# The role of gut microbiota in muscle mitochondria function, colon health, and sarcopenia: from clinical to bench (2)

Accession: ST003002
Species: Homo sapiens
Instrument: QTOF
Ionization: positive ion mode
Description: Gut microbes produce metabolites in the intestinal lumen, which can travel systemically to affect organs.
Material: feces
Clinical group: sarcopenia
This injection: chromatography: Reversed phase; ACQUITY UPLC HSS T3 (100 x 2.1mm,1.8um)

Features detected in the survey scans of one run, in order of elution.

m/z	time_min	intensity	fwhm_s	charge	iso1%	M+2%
467.2	2.21	3.6e2	12	-	-	-
216.1	2.21	3.5e2	4	-	-	-
230.1	2.22	1.8e3	3	-	-	-
284.2	2.22	1.5e3	2	-	-	-
297.1	2.22	1.1e3	3	-	-	-
116.1	2.22	6.0e2	16	-	-	-
307.2	2.22	5.4e2	4	-	-	-
255.1	2.22	4.8e2	4	-	-	-
95.0	2.22	4.0e2	14	-	-	-
263.1	2.22	3.7e2	3	-	-	-
304.1	2.22	3.5e2	2	-	-	-
248.1	2.22	2.7e2	2	-	-	-
245.1	2.23	1.5e3	3	-	-	-
322.2	2.23	1.5e3	3	1	21	-
280.1	2.23	1.3e3	5	-	-	-
312.1	2.23	7.4e2	5	-	-	-
208.1	2.23	6.3e2	2	-	-	-
111.0	2.23	4.5e2	2	-	-	-
101.0	2.23	4.2e2	7	-	-	-
260.2	2.23	4.0e2	2	-	-	-
251.1	2.23	3.8e2	14	-	-	-
118.1	2.23	2.7e2	2	-	-	-
229.2	2.23	2.1e3	14	-	-	-
313.2	2.23	9.3e2	3	-	-	-
237.1	2.23	7.5e2	3	-	-	-
281.1	2.23	6.8e2	8	-	-	-
331.9	2.23	3.0e2	12	-	-	-
188.1	2.24	1.7e3	3	-	-	-
343.2	2.24	7.2e2	3	-	-	-
222.1	2.24	4.9e2	3	-	-	-
257.1	2.24	4.5e2	6	-	-	-
181.1	2.24	4.5e2	11	-	-	-
125.0	2.24	4.2e2	7	-	-	-
274.2	2.24	4.0e2	6	-	-	-
236.1	2.25	2.3e3	3	1	21	-
207.1	2.25	1.2e3	3	-	-	-
244.2	2.25	5.7e2	4	-	-	-
273.2	2.25	5.0e2	2	-	-	-
183.1	2.25	3.5e2	9	-	-	-
243.1	2.26	4.5e2	4	-	-	-
143.0	2.26	3.7e2	11	-	-	-
208.1	2.27	1.8e3	4	-	-	-
141.0	2.28	5.8e2	17	-	-	-
246.0	2.28	5.7e2	4	-	-	-
69.5	2.28	3.0e2	3	-	-	-
373.3	2.28	1.5e3	2	1	30	-
113.1	2.28	3.9e2	14	-	-	-
131.1	2.28	3.8e2	4	-	-	-
142.1	2.29	9.2e2	4	-	-	-
259.2	2.29	6.6e2	4	-	-	-
253.1	2.29	5.7e2	10	-	-	-
69.1	2.29	5.2e2	5	-	-	-
235.1	2.29	2.8e2	7	-	-	-
220.1	2.30	1.2e3	4	-	-	-
168.0	2.30	6.1e2	4	-	-	-
84.1	2.30	4.6e2	21	-	-	-
171.0	2.30	3.5e2	3	-	-	-
314.2	2.31	5.0e2	10	-	-	-
247.1	2.31	3.8e2	2	-	-	-
216.1	2.31	2.9e2	4	-	-	-
172.1	2.32	1.5e3	2	-	-	-
253.1	2.32	1.0e3	3	-	-	-
233.1	2.32	9.7e2	5	-	-	-
201.1	2.32	9.0e2	11	-	-	-
194.1	2.32	8.3e2	3	-	-	-
341.2	2.32	7.9e2	4	-	-	-
105.1	2.32	6.8e2	4	-	-	-
342.1	2.32	6.2e2	8	-	-	-
287.2	2.32	5.7e2	3	-	-	-
141.0	2.32	5.3e2	7	-	-	-
398.2	2.32	5.3e2	6	-	-	-
170.1	2.32	4.4e2	4	-	-	-
252.1	2.32	4.3e2	9	-	-	-
291.1	2.32	3.2e2	3	-	-	-
327.2	2.32	2.8e2	3	-	-	-
211.1	2.33	2.0e3	2	-	-	-
329.2	2.33	1.8e3	2	1	20	-
192.1	2.33	1.6e3	3	-	-	-
122.1	2.33	7.1e2	5	-	-	-
132.1	2.33	6.2e2	3	-	-	-
359.2	2.33	5.9e2	4	-	-	-
428.2	2.33	5.0e2	2	-	-	-
355.2	2.33	4.9e2	14	-	-	-
252.2	2.33	4.9e2	4	-	-	-
204.1	2.33	3.6e2	2	-	-	-
294.1	2.33	3.0e2	2	-	-	-
245.1	2.33	1.4e3	3	-	-	-
150.1	2.33	1.3e3	2	-	-	-
269.1	2.33	1.2e3	7	-	-	-
259.1	2.33	1.1e3	6	-	-	-
321.2	2.33	8.3e2	3	-	-	-
214.1	2.33	7.8e2	3	-	-	-
223.1	2.33	7.1e2	4	-	-	-
201.1	2.33	6.3e2	9	-	-	-
125.0	2.33	4.1e2	7	-	-	-
133.0	2.33	3.8e2	4	-	-	-
172.1	2.34	2.0e3	3	-	-	-
170.2	2.34	8.0e2	4	-	-	-
285.2	2.34	6.3e2	6	-	-	-
421.2	2.34	5.5e2	2	-	-	-
278.1	2.34	5.4e2	6	-	-	-
255.1	2.34	5.2e2	4	-	-	-
257.1	2.34	4.3e2	3	-	-	-
197.1	2.34	3.4e2	9	-	-	-
181.1	2.34	3.2e2	3	-	-	-
174.1	2.35	1.7e3	3	-	-	-
191.1	2.35	1.1e3	3	-	-	-
243.1	2.35	8.0e2	2	-	-	-
198.1	2.35	7.4e2	5	-	-	-
173.2	2.35	6.1e2	2	-	-	-
322.2	2.35	4.9e2	4	-	-	-
103.1	2.35	4.2e2	7	-	-	-
165.1	2.35	4.0e2	3	-	-	-
367.2	2.35	3.7e2	2	-	-	-
85.0	2.35	3.0e2	3	-	-	-
322.2	2.36	1.3e3	3	-	-	-
218.1	2.36	9.4e2	3	-	-	-
342.2	2.36	6.0e2	8	-	-	-
105.0	2.36	4.1e2	5	-	-	-
349.1	2.36	4.1e2	2	-	-	-
136.1	2.36	2.5e2	3	-	-	-
183.1	2.37	7.5e2	3	-	-	-
70.1	2.37	5.6e2	23	-	-	-
130.1	2.37	5.3e2	8	-	-	-
302.2	2.37	5.1e2	4	-	-	-
252.2	2.37	4.3e2	2	-	-	-
250.1	2.37	3.5e2	4	-	-	-
169.1	2.37	3.5e2	3	-	-	-
245.1	2.38	1.9e3	2	-	-	-
267.1	2.38	1.3e3	4	-	-	-
399.2	2.38	6.3e2	4	-	-	-
231.1	2.38	4.9e2	5	-	-	-
338.2	2.38	3.7e2	4	-	-	-
289.1	2.38	3.6e2	5	-	-	-
277.1	2.38	1.9e3	2	1	27	-
256.2	2.38	1.7e3	3	-	-	-
315.2	2.38	9.0e2	4	-	-	-
89.1	2.38	6.5e2	2	-	-	-
72.1	2.38	5.7e2	7	-	-	-
169.0	2.38	5.6e2	5	-	-	-
227.1	2.38	4.2e2	5	-	-	-
310.1	2.38	3.8e2	16	-	-	-
319.1	2.38	3.0e2	8	-	-	-
323.2	2.38	2.8e2	7	-	-	-
325.2	2.39	1.7e3	2	-	-	-
249.1	2.39	8.3e2	4	-	-	-
133.1	2.39	5.5e2	2	-	-	-
212.1	2.39	3.4e2	5	-	-	-
101.0	2.39	2.8e2	5	-	-	-
423.2	2.40	2.2e3	2	-	-	-
231.2	2.40	1.5e3	3	-	-	-
224.1	2.40	7.0e2	3	-	-	-
173.1	2.40	5.8e2	3	-	-	-
115.1	2.41	1.4e3	3	-	-	-
185.0	2.41	1.2e3	4	-	-	-
177.0	2.41	1.0e3	3	-	-	-
317.1	2.41	6.6e2	3	-	-	-
331.1	2.41	5.3e2	4	-	-	-
260.0	2.41	5.0e2	8	-	-	-
215.1	2.41	4.1e2	4	-	-	-
184.0	2.41	4.0e2	3	-	-	-
465.2	2.41	3.0e2	3	-	-	-
254.1	2.41	2.6e2	4	-	-	-
231.1	2.42	1.8e3	3	-	-	-
153.0	2.42	1.7e3	3	-	-	-
69.1	2.42	1.2e3	3	-	-	-
246.0	2.42	1.1e3	3	-	-	-
242.1	2.42	9.9e2	2	-	-	-
317.2	2.42	9.4e2	3	-	-	-
303.1	2.42	8.5e2	2	-	-	-
228.0	2.42	7.6e2	3	-	-	-
212.1	2.42	5.1e2	3	-	-	-
72.1	2.42	3.8e2	5	-	-	-
182.1	2.42	3.8e2	10	-	-	-
113.1	2.42	3.4e2	12	-	-	-
249.2	2.42	3.4e2	2	-	-	-
279.1	2.42	3.4e2	4	-	-	-
263.1	2.43	1.0e3	4	-	-	-
273.2	2.43	5.3e2	3	-	-	-
118.1	2.43	4.5e2	5	-	-	-
97.1	2.43	4.0e2	6	-	-	-
250.1	2.43	3.5e2	3	-	-	-
241.1	2.43	3.0e2	7	-	-	-
230.1	2.43	1.2e3	3	-	-	-
264.1	2.43	1.0e3	3	-	-	-
119.1	2.43	6.0e2	2	-	-	-
155.1	2.43	5.7e2	5	-	-	-
195.1	2.43	4.3e2	6	-	-	-
211.1	2.43	4.2e2	3	-	-	-
152.1	2.43	4.2e2	3	-	-	-
555.2	2.43	4.1e2	6	-	-	-
139.1	2.43	3.8e2	8	-	-	-
357.2	2.43	3.8e2	2	-	-	-
165.1	2.43	3.2e2	4	-	-	-
264.2	2.44	1.7e3	3	-	-	-
430.2	2.44	1.0e3	2	-	-	-
347.1	2.44	6.8e2	2	-	-	-
214.1	2.44	5.4e2	9	-	-	-
173.1	2.44	5.1e2	4	-	-	-
293.1	2.44	4.2e2	15	-	-	-
